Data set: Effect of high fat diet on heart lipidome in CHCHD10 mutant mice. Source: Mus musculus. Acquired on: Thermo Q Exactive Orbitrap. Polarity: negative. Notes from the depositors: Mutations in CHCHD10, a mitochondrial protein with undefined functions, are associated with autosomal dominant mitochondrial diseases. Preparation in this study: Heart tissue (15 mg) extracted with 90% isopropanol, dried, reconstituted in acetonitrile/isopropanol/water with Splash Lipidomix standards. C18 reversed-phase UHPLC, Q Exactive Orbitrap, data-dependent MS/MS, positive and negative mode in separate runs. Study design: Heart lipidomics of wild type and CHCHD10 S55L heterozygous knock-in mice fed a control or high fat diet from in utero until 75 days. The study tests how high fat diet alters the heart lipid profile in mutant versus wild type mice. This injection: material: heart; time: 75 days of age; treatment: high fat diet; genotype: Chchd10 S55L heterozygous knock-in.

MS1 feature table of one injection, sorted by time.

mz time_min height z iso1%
605.297 6.50 3.5e5 1 23
543.296 6.50 3.1e5 1 23
683.283 6.50 2.1e5 1 25
637.286 6.50 2.1e5 - -
1061.651 6.50 2.0e5 1 59
585.262 6.50 1.8e5 1 30
691.001 6.50 1.6e5 - -
1013.730 6.50 1.6e5 1 59
630.260 6.50 1.5e5 1 40
574.316 6.50 1.3e5 - -
329.047 6.50 1.2e5 - -
288.292 6.50 1.2e5 - -
992.659 6.50 1.1e5 - -
673.284 6.50 1.1e5 1 38
1480.006 6.50 9.7e4 1 84
705.275 6.50 9.4e4 - -
1113.622 6.50 9.0e4 1 51
489.277 6.50 7.7e4 - -
610.203 6.50 6.7e4 - -
1077.628 6.50 6.6e4 - -
1056.653 6.50 6.5e4 - -
757.287 6.50 6.4e4 - -
1123.619 6.50 5.9e4 - -
766.234 6.50 5.7e4 - -
632.286 6.50 5.7e4 - -
265.148 6.50 5.5e4 - -
628.273 6.50 5.4e4 - -
236.105 6.50 5.0e4 - -
575.306 6.50 4.7e4 - -
584.255 6.50 4.6e4 - -
672.423 6.50 4.5e4 - -
741.270 6.50 4.4e4 - -
694.250 6.50 3.8e4 - -
832.402 6.50 3.7e4 - -
964.639 6.52 4.1e5 1 48
569.297 6.52 2.9e5 - -
401.086 6.52 2.7e5 1 22
689.300 6.52 2.6e5 1 27
970.676 6.52 2.4e5 - -
231.932 6.52 1.9e5 - -
